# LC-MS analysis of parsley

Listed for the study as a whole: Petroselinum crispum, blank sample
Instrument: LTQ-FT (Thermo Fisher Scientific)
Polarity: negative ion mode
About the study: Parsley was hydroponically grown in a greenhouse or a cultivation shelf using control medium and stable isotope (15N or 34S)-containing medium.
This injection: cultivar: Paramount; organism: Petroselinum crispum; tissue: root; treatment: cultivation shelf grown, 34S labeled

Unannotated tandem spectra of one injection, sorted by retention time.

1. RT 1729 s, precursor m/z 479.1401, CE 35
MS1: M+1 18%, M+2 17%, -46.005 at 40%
# M/Z | INTENSITY
210.7713 | 149
316.7216 | 171
351.0578 | 145
358.9899 | 121
381.0665 | 134
392.9846 | 211
397.1864 | 200
413.0868 | 153
433.2418 | 1000
461.3321 | 329

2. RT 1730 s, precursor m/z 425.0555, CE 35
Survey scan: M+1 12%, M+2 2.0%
# M/Z | INTENSITY
181.1487 | 57
201.0342 | 890
202.0175 | 103
216.9967 | 274
218.0296 | 36
244.9420 | 188
263.0486 | 1000
264.0463 | 134
343.2067 | 68

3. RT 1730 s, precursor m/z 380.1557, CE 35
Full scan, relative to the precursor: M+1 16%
# M/Z | INTENSITY
145.9983 | 516
200.1064 | 48
218.1299 | 94
290.2131 | 129
308.1624 | 766
362.1992 | 1000

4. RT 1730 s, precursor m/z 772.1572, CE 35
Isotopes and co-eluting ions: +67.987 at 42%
# M/Z | INTENSITY
575.3564 | 76
609.1976 | 243
645.3243 | 291
686.2825 | 122
694.1828 | 135
702.2643 | 138
704.4052 | 190
720.2807 | 303
738.1862 | 794
756.1880 | 1000

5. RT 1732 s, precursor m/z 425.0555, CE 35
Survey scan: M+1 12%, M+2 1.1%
# M/Z | INTENSITY
181.1479 | 36
201.0718 | 890
216.9766 | 316
244.9933 | 148
263.0356 | 1000
343.1913 | 117
381.2600 | 60

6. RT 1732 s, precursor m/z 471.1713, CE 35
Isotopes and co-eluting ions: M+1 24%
# M/Z | INTENSITY
175.0621 | 234
295.1339 | 288
341.0132 | 144
342.2304 | 322
353.1989 | 406
411.1990 | 367
425.1610 | 407
427.2570 | 516
433.1704 | 322
453.3894 | 1000

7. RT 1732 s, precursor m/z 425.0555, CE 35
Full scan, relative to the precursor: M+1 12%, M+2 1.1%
# M/Z | INTENSITY
181.0616 | 47
200.9999 | 766
201.9659 | 169
217.0903 | 284
218.1167 | 47
244.8907 | 141
263.0577 | 1000
264.0614 | 183
343.2145 | 62

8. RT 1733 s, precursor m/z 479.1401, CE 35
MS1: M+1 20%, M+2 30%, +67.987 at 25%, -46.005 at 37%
# M/Z | INTENSITY
266.1238 | 62
314.1478 | 88
317.1823 | 101
359.0745 | 59
393.0642 | 283
397.2263 | 90
413.2237 | 113
433.2113 | 1000
435.2588 | 73
461.2011 | 94

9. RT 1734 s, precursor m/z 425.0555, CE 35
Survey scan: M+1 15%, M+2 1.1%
# M/Z | INTENSITY
181.1209 | 39
200.9524 | 912
216.9653 | 287
244.9506 | 180
263.0182 | 1000
343.1769 | 84
381.1878 | 41

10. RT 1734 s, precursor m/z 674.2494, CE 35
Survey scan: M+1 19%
# M/Z | INTENSITY
380.2407 | 993
389.3403 | 294
509.1805 | 1000
512.2341 | 274
551.0999 | 938
552.2589 | 359
587.3096 | 295
593.0515 | 515
630.2250 | 984
656.2638 | 960

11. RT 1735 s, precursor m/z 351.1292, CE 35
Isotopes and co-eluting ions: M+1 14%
# M/Z | INTENSITY
126.9464 | 122
171.0580 | 355
179.0826 | 41
189.0497 | 1000
231.1409 | 116
261.0814 | 332
291.1607 | 893
305.0463 | 144
307.0235 | 101
333.2287 | 49

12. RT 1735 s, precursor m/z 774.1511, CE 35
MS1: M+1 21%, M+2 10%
# M/Z | INTENSITY
431.2211 | 68
609.2267 | 107
645.1916 | 278
676.3257 | 77
686.3364 | 111
694.3896 | 83
702.2038 | 86
720.2002 | 314
738.2843 | 652
756.2365 | 1000

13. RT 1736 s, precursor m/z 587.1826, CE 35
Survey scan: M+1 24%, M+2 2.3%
# M/Z | INTENSITY
249.1749 | 765
292.7016 | 506
351.0781 | 747
379.0331 | 310
478.2170 | 343
501.0200 | 524
542.9581 | 649
543.6039 | 1000
568.6698 | 372
569.5380 | 974

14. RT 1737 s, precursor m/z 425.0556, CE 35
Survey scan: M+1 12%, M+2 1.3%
# M/Z | INTENSITY
181.1238 | 73
200.9719 | 833
216.9807 | 313
244.9070 | 151
263.0165 | 1000
343.2115 | 102
381.1325 | 73

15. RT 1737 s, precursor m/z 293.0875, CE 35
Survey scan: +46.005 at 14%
# M/Z | INTENSITY
127.0772 | 60
127.9828 | 107
137.9547 | 59
155.8103 | 211
160.8869 | 102
184.0740 | 132
225.2202 | 72
249.0849 | 231
250.2175 | 134
275.1853 | 1000

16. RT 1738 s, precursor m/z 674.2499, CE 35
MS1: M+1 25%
# M/Z | INTENSITY
340.9545 | 205
380.0199 | 615
413.0462 | 253
509.1899 | 1000
511.6682 | 418
551.3505 | 795
567.3508 | 343
588.2119 | 687
630.2249 | 539
655.6849 | 400

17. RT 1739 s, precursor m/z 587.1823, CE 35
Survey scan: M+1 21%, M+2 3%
# M/Z | INTENSITY
248.9497 | 1000
292.8219 | 235
351.2656 | 650
379.0321 | 311
474.0385 | 219
498.0742 | 414
540.4252 | 276
543.4040 | 316
567.2975 | 289
569.5899 | 426

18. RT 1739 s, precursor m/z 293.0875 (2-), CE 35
# M/Z | INTENSITY
147.3426 | 48
156.1134 | 81
158.8628 | 51
164.1803 | 68
191.1313 | 100
211.1172 | 70
233.0479 | 42
247.1895 | 73
249.0647 | 64
275.1406 | 1000

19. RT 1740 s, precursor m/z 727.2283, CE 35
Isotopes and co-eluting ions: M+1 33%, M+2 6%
# M/Z | INTENSITY
433.2869 | 1000
709.2512 | 130

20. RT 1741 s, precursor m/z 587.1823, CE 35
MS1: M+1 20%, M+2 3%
# M/Z | INTENSITY
249.0076 | 1000
292.8813 | 571
351.0383 | 284
434.2541 | 136
449.2891 | 152
472.4534 | 121
505.3412 | 196
513.3690 | 123
539.3080 | 102
543.3928 | 391

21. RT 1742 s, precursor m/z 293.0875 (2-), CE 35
# M/Z | INTENSITY
138.1010 | 129
163.9690 | 91
211.2146 | 76
232.0386 | 94
247.2256 | 107
248.9877 | 171
251.7131 | 86
252.5802 | 69
257.0187 | 129
275.1030 | 1000

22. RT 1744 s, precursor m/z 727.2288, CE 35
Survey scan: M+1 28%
# M/Z | INTENSITY
433.2609 | 1000
709.2132 | 81

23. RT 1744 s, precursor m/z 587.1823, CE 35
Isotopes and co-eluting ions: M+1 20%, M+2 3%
# M/Z | INTENSITY
249.2295 | 333
250.1132 | 607
293.1264 | 286
351.0588 | 517
411.3596 | 442
422.3016 | 273
442.2509 | 309
542.3654 | 315
544.4372 | 1000
570.4773 | 436

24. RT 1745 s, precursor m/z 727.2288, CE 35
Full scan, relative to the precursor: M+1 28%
# M/Z | INTENSITY
433.2003 | 1000
434.2598 | 33
709.2541 | 82
710.3836 | 32

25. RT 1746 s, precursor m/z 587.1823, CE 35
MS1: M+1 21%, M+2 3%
# M/Z | INTENSITY
248.9465 | 896
293.9310 | 398
351.1266 | 1000
352.4105 | 376
411.2094 | 402
461.2128 | 918
542.3682 | 352
543.2492 | 534
569.8961 | 461
573.2381 | 597

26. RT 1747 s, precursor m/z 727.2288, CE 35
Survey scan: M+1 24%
# M/Z | INTENSITY
433.2110 | 1000
434.3552 | 97
709.1644 | 133
710.2382 | 53

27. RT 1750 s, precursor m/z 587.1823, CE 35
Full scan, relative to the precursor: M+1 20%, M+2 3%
# M/Z | INTENSITY
248.9644 | 253
292.7857 | 381
351.1244 | 728
423.2957 | 169
456.2620 | 217
490.0817 | 355
492.1622 | 421
519.8635 | 183
544.3525 | 1000
569.7311 | 346

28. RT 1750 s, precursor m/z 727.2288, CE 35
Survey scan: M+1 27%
# M/Z | INTENSITY
433.2101 | 1000
434.2270 | 53
709.2388 | 133
710.3159 | 65

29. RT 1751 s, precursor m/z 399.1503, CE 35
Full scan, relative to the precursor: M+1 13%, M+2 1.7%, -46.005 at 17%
# M/Z | INTENSITY
353.2217 | 1000

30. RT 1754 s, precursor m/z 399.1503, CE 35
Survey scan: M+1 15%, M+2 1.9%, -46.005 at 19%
# M/Z | INTENSITY
353.2052 | 1000

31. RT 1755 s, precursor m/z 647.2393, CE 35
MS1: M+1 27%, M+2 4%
# M/Z | INTENSITY
291.0089 | 131
292.8428 | 386
353.3085 | 1000
499.1817 | 174
531.5470 | 138
549.3577 | 159
560.4608 | 138
601.5524 | 199
603.2349 | 701
629.1038 | 462

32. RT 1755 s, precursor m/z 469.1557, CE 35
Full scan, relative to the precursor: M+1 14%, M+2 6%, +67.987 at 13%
# M/Z | INTENSITY
145.0321 | 426
216.9277 | 84
247.1129 | 285
307.0654 | 1000
341.2811 | 71
433.2138 | 494

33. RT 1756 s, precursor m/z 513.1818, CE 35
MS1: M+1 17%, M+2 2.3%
# M/Z | INTENSITY
189.1009 | 219
231.0373 | 32
261.0824 | 60
291.2112 | 281
351.1595 | 1000
373.0806 | 44

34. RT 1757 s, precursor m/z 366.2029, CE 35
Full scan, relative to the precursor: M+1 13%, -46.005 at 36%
# M/Z | INTENSITY
159.9586 | 1000
204.0394 | 398
320.3442 | 163

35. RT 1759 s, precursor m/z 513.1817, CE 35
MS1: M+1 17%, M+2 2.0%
# M/Z | INTENSITY
189.1036 | 43
227.0655 | 31
291.1453 | 38
292.2126 | 51
351.2117 | 135
352.1881 | 235
353.2271 | 53
375.1297 | 1000

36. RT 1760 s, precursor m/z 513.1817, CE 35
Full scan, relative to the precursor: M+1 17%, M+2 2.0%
# M/Z | INTENSITY
189.0709 | 77
190.1255 | 34
226.9879 | 55
291.1977 | 79
292.1854 | 71
351.2495 | 283
352.2616 | 309
375.0951 | 1000

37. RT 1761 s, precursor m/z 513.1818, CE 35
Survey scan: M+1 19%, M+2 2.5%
# M/Z | INTENSITY
227.0424 | 38
351.2097 | 68
352.2640 | 123
353.2607 | 32
375.0978 | 1000

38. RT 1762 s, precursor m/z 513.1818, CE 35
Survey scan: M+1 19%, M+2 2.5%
# M/Z | INTENSITY
227.0567 | 58
291.1316 | 43
292.1720 | 53
351.1549 | 128
352.2325 | 220
375.1539 | 1000
425.1264 | 32

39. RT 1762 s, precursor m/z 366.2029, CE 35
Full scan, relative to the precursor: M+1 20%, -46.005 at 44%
# M/Z | INTENSITY
160.0472 | 1000
204.0061 | 527
320.2599 | 43

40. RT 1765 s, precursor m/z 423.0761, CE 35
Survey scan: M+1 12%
# M/Z | INTENSITY
173.0011 | 40
261.1090 | 87
335.1098 | 1000

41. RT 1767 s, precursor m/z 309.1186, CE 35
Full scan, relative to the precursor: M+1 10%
# M/Z | INTENSITY
100.9526 | 355
113.0078 | 457
119.0066 | 509
128.9268 | 130
142.8644 | 233
146.9218 | 1000
179.0775 | 165
181.0506 | 189
263.0345 | 130
291.1949 | 253

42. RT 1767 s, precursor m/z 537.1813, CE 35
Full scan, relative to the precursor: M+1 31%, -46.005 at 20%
# M/Z | INTENSITY
339.1635 | 1000
355.1345 | 489
370.2217 | 449
375.1400 | 889
421.2260 | 570
446.9749 | 500
447.9534 | 577
491.3257 | 711
493.3171 | 702
519.1852 | 977

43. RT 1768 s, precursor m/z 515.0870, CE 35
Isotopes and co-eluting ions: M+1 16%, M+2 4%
# M/Z | INTENSITY
227.1545 | 53
227.9961 | 35
351.3770 | 35
353.3137 | 38
375.1083 | 861
376.1530 | 1000
377.1661 | 65
498.3206 | 32

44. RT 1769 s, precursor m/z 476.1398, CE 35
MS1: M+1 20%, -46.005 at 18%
# M/Z | INTENSITY
163.0348 | 79
181.0438 | 500
223.0973 | 161
325.2265 | 99
343.1653 | 669
429.2358 | 81
430.1323 | 1000
432.2475 | 95
457.2614 | 311
458.2985 | 89

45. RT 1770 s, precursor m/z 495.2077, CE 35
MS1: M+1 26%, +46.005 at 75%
# M/Z | INTENSITY
174.9781 | 259
319.3540 | 485
398.9684 | 333
431.2737 | 337
433.2271 | 395
435.4206 | 607
449.0761 | 1000
451.1035 | 223
459.2484 | 342
477.1953 | 892

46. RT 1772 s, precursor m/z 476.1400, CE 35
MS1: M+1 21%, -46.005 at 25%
# M/Z | INTENSITY
162.9767 | 237
181.0306 | 847
223.0421 | 119
325.2390 | 105
343.2307 | 1000
344.1914 | 221
429.7362 | 93
430.3651 | 206
432.3783 | 143
457.2043 | 353

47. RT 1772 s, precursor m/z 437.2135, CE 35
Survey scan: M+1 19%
# M/Z | INTENSITY
218.0835 | 1000

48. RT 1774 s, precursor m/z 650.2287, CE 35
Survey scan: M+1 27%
# M/Z | INTENSITY
218.1259 | 180
429.9979 | 40
431.1955 | 1000

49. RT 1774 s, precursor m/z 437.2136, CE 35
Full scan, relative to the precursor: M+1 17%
# M/Z | INTENSITY
218.0879 | 1000

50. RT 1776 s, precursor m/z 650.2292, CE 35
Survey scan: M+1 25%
# M/Z | INTENSITY
218.1691 | 165
431.1954 | 1000

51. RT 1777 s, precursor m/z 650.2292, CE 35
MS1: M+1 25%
# M/Z | INTENSITY
218.0893 | 215
219.2008 | 77
431.1953 | 728
432.2570 | 1000

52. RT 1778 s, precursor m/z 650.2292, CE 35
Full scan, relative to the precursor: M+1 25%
# M/Z | INTENSITY
218.0768 | 166
431.1874 | 1000

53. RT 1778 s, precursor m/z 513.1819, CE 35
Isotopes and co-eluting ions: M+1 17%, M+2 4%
# M/Z | INTENSITY
189.1001 | 216
261.0848 | 69
291.1694 | 295
351.1391 | 1000
373.1906 | 42

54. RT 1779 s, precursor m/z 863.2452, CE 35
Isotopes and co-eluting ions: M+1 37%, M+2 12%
# M/Z | INTENSITY
431.1777 | 1000

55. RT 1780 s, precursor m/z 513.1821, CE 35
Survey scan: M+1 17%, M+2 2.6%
# M/Z | INTENSITY
189.0316 | 206
231.1046 | 31
261.0657 | 62
291.1226 | 293
351.1061 | 1000
373.1541 | 45

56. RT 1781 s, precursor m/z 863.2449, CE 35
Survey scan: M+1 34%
# M/Z | INTENSITY
431.2513 | 1000

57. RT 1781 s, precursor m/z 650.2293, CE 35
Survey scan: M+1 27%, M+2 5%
# M/Z | INTENSITY
218.1767 | 170
219.1123 | 125
431.1594 | 684
432.2394 | 1000

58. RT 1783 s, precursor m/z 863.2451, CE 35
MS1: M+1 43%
# M/Z | INTENSITY
431.2498 | 1000

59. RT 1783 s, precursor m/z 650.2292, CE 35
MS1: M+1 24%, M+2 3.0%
# M/Z | INTENSITY
218.1737 | 209
219.1025 | 80
431.1865 | 992
432.2988 | 1000

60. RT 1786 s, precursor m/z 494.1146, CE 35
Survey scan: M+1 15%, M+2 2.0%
# M/Z | INTENSITY
272.1683 | 31
274.1320 | 36
285.1724 | 277
431.2862 | 1000
446.7765 | 302
448.0667 | 82
475.1427 | 55
475.7985 | 33

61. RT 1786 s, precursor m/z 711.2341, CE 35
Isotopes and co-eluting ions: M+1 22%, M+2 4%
# M/Z | INTENSITY
279.1855 | 1000
431.2560 | 560

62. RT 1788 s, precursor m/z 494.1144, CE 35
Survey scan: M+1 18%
# M/Z | INTENSITY
272.1065 | 39
274.1649 | 53
275.1550 | 53
285.1563 | 508
286.0115 | 81
377.9892 | 61
431.2263 | 1000
446.8506 | 328
448.1210 | 102
476.1172 | 73

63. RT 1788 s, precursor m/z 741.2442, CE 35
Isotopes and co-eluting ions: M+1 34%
# M/Z | INTENSITY
309.2098 | 1000
506.1208 | 30
637.2172 | 32
722.7792 | 45

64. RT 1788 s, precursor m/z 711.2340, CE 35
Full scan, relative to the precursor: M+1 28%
# M/Z | INTENSITY
279.2010 | 1000
431.2478 | 679
578.5987 | 44

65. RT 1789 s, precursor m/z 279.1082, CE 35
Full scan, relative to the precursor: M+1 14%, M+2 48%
# M/Z | INTENSITY
101.0378 | 67
112.9746 | 65
117.0185 | 1000
118.8560 | 57
130.9872 | 31
143.0363 | 41
159.0501 | 67
179.0437 | 60

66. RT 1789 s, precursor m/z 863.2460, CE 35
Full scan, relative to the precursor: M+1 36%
# M/Z | INTENSITY
431.2324 | 1000
432.1976 | 343
733.3353 | 36
820.4285 | 30
846.6403 | 37
855.1865 | 36

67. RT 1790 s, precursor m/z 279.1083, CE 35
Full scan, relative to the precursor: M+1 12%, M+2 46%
# M/Z | INTENSITY
101.0113 | 70
112.9013 | 75
116.9372 | 1000
118.8629 | 56
143.0206 | 34
159.0259 | 33
178.9803 | 68

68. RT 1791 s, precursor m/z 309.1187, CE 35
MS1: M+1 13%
# M/Z | INTENSITY
100.9339 | 799
112.9958 | 600
118.9885 | 1000
130.9510 | 198
143.0426 | 641
146.9484 | 294
160.9949 | 182
178.9950 | 238
263.0976 | 196
271.0658 | 254

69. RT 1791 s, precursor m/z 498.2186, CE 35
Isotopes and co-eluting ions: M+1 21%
# M/Z | INTENSITY
160.0610 | 54
218.1673 | 129
279.0997 | 1000

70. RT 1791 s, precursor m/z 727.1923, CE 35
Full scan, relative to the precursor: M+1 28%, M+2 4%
# M/Z | INTENSITY
303.0228 | 41
321.1526 | 45
387.0491 | 62
405.0531 | 55
623.3346 | 81
709.2302 | 1000

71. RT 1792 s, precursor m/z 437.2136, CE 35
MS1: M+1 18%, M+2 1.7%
# M/Z | INTENSITY
218.1337 | 1000
219.2000 | 641

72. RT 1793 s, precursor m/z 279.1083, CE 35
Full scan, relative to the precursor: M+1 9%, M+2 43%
# M/Z | INTENSITY
88.9724 | 93
100.9807 | 101
112.9196 | 95
117.0135 | 1000
118.9696 | 69
142.9738 | 82
159.0557 | 33
160.9214 | 45
179.0569 | 123

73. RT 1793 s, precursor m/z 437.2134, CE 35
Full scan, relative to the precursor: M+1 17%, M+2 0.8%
# M/Z | INTENSITY
218.0820 | 1000
219.0484 | 798
392.2937 | 35

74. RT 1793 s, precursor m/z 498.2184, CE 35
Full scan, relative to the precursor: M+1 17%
# M/Z | INTENSITY
159.9259 | 54
218.1627 | 207
279.1697 | 1000

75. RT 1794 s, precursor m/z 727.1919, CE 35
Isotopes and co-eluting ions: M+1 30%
# M/Z | INTENSITY
303.0695 | 49
321.0717 | 75
387.0789 | 58
405.0463 | 74
581.1266 | 34
623.1923 | 114
709.1949 | 1000

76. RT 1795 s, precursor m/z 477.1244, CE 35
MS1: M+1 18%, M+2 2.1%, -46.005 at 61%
# M/Z | INTENSITY
182.0706 | 189
218.0834 | 521
219.1554 | 167
337.2849 | 195
343.0787 | 225
389.1068 | 294
394.9951 | 276
431.2770 | 1000
433.3679 | 312
459.1319 | 411

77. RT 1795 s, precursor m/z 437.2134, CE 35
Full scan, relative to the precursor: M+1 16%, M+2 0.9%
# M/Z | INTENSITY
218.1443 | 1000
219.0725 | 895
419.9367 | 35

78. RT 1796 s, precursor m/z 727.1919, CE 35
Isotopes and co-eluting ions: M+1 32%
# M/Z | INTENSITY
303.0038 | 53
321.1631 | 74
387.0515 | 57
623.2127 | 130
709.2114 | 1000

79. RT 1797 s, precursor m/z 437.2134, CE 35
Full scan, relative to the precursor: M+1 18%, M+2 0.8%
# M/Z | INTENSITY
218.0887 | 1000

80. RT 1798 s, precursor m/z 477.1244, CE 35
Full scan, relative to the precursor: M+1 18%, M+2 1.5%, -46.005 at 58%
# M/Z | INTENSITY
218.0409 | 200
218.9697 | 408
242.1322 | 170
243.1796 | 116
342.9630 | 132
395.1547 | 117
417.2511 | 115
431.1548 | 1000
433.0886 | 156
458.3811 | 109

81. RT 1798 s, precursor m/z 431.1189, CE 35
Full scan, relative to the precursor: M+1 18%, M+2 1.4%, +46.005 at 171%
# M/Z | INTENSITY
136.9173 | 1000
179.0314 | 74
191.0179 | 36
281.1839 | 47
293.1907 | 62
299.1443 | 220
311.0672 | 49
387.1256 | 44

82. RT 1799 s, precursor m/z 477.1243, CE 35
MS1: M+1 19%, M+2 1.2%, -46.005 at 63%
# M/Z | INTENSITY
218.2063 | 178
219.1354 | 94
339.9708 | 55
343.1625 | 66
413.2971 | 55
431.2570 | 1000
432.2455 | 80
433.2676 | 99
458.3680 | 62
459.3379 | 165

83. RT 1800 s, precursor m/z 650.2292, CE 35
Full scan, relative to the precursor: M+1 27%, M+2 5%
# M/Z | INTENSITY
218.0779 | 163
431.1789 | 1000

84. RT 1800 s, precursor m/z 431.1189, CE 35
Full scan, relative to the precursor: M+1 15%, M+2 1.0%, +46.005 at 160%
# M/Z | INTENSITY
136.9216 | 1000
178.9963 | 77
293.1424 | 64
299.1841 | 216
311.1683 | 50
387.1418 | 34

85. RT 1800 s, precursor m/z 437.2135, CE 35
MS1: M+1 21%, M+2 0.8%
# M/Z | INTENSITY
218.0649 | 1000

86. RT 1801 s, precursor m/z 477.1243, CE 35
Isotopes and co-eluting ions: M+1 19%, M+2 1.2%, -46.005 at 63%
# M/Z | INTENSITY
221.0843 | 152
259.1879 | 283
294.2137 | 154
344.0181 | 418
386.1659 | 333
390.9893 | 410
432.1270 | 1000
434.1546 | 362
459.2720 | 260
460.2404 | 280

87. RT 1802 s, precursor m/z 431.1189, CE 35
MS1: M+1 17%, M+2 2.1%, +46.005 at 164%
# M/Z | INTENSITY
136.9546 | 1000
179.0139 | 84
191.1564 | 55
281.1432 | 43
293.2142 | 48
299.1852 | 223
311.0124 | 67

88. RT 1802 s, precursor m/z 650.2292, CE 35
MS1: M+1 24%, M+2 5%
# M/Z | INTENSITY
218.1905 | 176
431.1814 | 1000

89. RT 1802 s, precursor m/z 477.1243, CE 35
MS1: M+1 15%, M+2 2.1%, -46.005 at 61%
# M/Z | INTENSITY
218.2750 | 282
284.2384 | 757
308.2640 | 378
343.9659 | 485
391.8008 | 356
400.2728 | 279
432.3160 | 1000
459.2170 | 525
460.0800 | 422
468.2397 | 464

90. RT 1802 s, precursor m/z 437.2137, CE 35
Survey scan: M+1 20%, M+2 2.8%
# M/Z | INTENSITY
218.0461 | 1000
307.9622 | 32
337.2593 | 33
419.1630 | 38

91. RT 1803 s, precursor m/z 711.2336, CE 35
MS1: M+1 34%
# M/Z | INTENSITY
279.1113 | 1000
431.2427 | 898

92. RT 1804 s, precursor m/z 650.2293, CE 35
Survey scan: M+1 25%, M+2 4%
# M/Z | INTENSITY
218.1232 | 166
431.2005 | 1000

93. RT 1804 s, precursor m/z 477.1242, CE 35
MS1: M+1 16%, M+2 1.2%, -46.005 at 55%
# M/Z | INTENSITY
235.0622 | 86
308.3549 | 222
324.2670 | 100
344.0881 | 84
348.3336 | 82
408.1989 | 63
432.1654 | 1000
434.2645 | 96
459.3505 | 200
460.1560 | 62

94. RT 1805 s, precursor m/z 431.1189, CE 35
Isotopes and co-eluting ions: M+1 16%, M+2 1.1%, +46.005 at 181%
# M/Z | INTENSITY
136.9196 | 1000
137.9442 | 80
179.0445 | 103
190.9706 | 37
293.1910 | 56
299.0435 | 259
300.1563 | 39
311.1223 | 47

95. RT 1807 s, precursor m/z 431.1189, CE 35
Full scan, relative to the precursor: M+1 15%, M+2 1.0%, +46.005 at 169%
# M/Z | INTENSITY
136.9559 | 1000
138.0257 | 85
179.0888 | 98
191.0865 | 39
293.1844 | 54
299.0758 | 222
300.0617 | 38
311.1107 | 60

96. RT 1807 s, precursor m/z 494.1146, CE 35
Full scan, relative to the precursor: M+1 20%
# M/Z | INTENSITY
431.1817 | 1000
432.0913 | 40
475.2994 | 89

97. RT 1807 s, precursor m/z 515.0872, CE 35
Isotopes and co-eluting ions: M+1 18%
# M/Z | INTENSITY
227.0991 | 44
375.1277 | 1000
425.1442 | 32

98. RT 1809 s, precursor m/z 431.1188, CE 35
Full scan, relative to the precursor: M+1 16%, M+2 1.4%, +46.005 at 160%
# M/Z | INTENSITY
136.9391 | 1000
138.0252 | 91
179.0526 | 105
277.1205 | 41
281.1189 | 38
293.1854 | 62
299.1530 | 239
300.0905 | 35
311.0588 | 52
337.1067 | 63

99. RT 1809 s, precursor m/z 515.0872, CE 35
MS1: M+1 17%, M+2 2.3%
# M/Z | INTENSITY
227.0656 | 50
375.1132 | 1000

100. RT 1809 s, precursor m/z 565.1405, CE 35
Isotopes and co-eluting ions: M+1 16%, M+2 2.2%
# M/Z | INTENSITY
323.1523 | 280
325.2261 | 135
357.1755 | 1000
430.7938 | 258
447.0633 | 347
468.9484 | 150
481.2833 | 412
487.1460 | 197
520.3738 | 128
547.4766 | 453

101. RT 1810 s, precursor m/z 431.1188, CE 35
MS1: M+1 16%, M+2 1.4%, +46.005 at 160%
# M/Z | INTENSITY
136.9257 | 261
137.9811 | 169
150.0560 | 102
168.0563 | 230
239.1411 | 123
257.1734 | 223
283.1630 | 116
301.1065 | 1000
389.1629 | 82
415.2290 | 646

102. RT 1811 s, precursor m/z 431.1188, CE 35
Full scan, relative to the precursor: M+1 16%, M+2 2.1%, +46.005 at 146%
# M/Z | INTENSITY
136.9905 | 134
138.0269 | 93
149.9939 | 81
168.0561 | 261
238.9878 | 106
257.1109 | 209
283.0820 | 75
301.1147 | 1000
389.2910 | 66
415.1492 | 575

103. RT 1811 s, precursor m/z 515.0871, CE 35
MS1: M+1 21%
# M/Z | INTENSITY
177.0399 | 35
227.0660 | 58
339.1963 | 66
375.1190 | 1000

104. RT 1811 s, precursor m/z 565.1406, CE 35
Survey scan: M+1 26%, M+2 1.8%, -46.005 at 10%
# M/Z | INTENSITY
271.2170 | 137
322.9982 | 359
325.1934 | 134
357.2097 | 1000
403.0805 | 198
453.5078 | 154
519.3916 | 284
529.3881 | 422
547.3072 | 340
555.8004 | 177

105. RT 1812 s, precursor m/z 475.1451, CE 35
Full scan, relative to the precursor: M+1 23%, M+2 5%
# M/Z | INTENSITY
156.9798 | 250
173.0809 | 139
174.9709 | 208
215.0233 | 80
299.1825 | 228
369.2375 | 101
413.1946 | 180
415.2191 | 616
439.2556 | 139
457.2180 | 1000

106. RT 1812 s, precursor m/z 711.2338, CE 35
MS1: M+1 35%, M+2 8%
# M/Z | INTENSITY
279.1860 | 1000
280.1655 | 300
431.2675 | 353
432.3038 | 181
666.0565 | 39

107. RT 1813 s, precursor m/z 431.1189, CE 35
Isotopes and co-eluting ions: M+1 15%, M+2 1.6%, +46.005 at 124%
# M/Z | INTENSITY
149.9909 | 79
166.9940 | 63
167.9560 | 253
169.0111 | 65
239.1840 | 121
257.1833 | 246
283.1778 | 87
301.0502 | 1000
389.2741 | 75
415.1963 | 750

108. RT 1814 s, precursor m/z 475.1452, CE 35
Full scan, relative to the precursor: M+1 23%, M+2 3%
# M/Z | INTENSITY
174.9925 | 157
299.2487 | 251
369.2787 | 98
395.2409 | 81
399.2313 | 73
413.2075 | 111
415.3285 | 508
431.2383 | 74
439.2274 | 130
457.2074 | 1000

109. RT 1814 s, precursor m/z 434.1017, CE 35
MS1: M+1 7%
# M/Z | INTENSITY
149.9023 | 81
167.9758 | 271
239.0659 | 105
257.0919 | 202
283.1497 | 78
301.1484 | 1000
302.1285 | 132
389.2314 | 77
415.1327 | 596
416.2654 | 132

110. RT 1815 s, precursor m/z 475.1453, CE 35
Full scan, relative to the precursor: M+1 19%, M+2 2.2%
# M/Z | INTENSITY
156.9816 | 89
173.0998 | 116
174.8740 | 222
299.0785 | 112
369.1970 | 111
395.3456 | 61
413.3891 | 83
415.2438 | 427
439.1526 | 104
457.2230 | 1000

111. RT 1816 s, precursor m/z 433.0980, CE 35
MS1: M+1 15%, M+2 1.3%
# M/Z | INTENSITY
149.9480 | 73
168.0058 | 286
168.9945 | 122
239.0589 | 117
257.0895 | 228
283.0250 | 105
301.1245 | 1000
302.1389 | 204
415.1555 | 500
416.2444 | 205

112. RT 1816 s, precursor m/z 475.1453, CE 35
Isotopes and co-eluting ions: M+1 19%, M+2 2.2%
# M/Z | INTENSITY
156.9961 | 169
172.9852 | 170
174.8675 | 263
299.1604 | 155
395.2188 | 110
413.2289 | 139
415.1822 | 340
439.2259 | 128
457.2632 | 1000
458.2564 | 216

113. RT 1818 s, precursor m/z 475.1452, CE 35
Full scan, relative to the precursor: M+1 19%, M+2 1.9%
# M/Z | INTENSITY
156.9683 | 113
173.0465 | 128
174.9637 | 192
299.1801 | 103
395.3092 | 100
413.2020 | 84
415.2138 | 371
439.2251 | 102
457.1639 | 1000
458.2236 | 227

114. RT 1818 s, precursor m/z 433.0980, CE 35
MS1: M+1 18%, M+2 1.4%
# M/Z | INTENSITY
167.0264 | 74
167.9684 | 316
168.9819 | 122
239.0516 | 127
257.0779 | 206
283.1307 | 129
301.1513 | 1000
302.2115 | 192
415.1768 | 578
416.2542 | 176

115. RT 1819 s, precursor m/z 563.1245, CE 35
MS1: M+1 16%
# M/Z | INTENSITY
355.2029 | 201
413.4482 | 33
431.1564 | 38
517.1561 | 55
519.3005 | 1000

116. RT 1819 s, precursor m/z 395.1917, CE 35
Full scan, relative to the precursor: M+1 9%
# M/Z | INTENSITY
233.0615 | 40
349.2437 | 1000
377.1592 | 47

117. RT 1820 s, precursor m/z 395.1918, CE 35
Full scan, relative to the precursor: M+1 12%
# M/Z | INTENSITY
233.1851 | 37
349.2357 | 1000
351.2869 | 39

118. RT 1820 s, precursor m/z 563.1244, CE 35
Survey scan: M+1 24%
# M/Z | INTENSITY
355.2432 | 199
431.3535 | 37
517.0754 | 68
519.2824 | 1000
544.9966 | 37
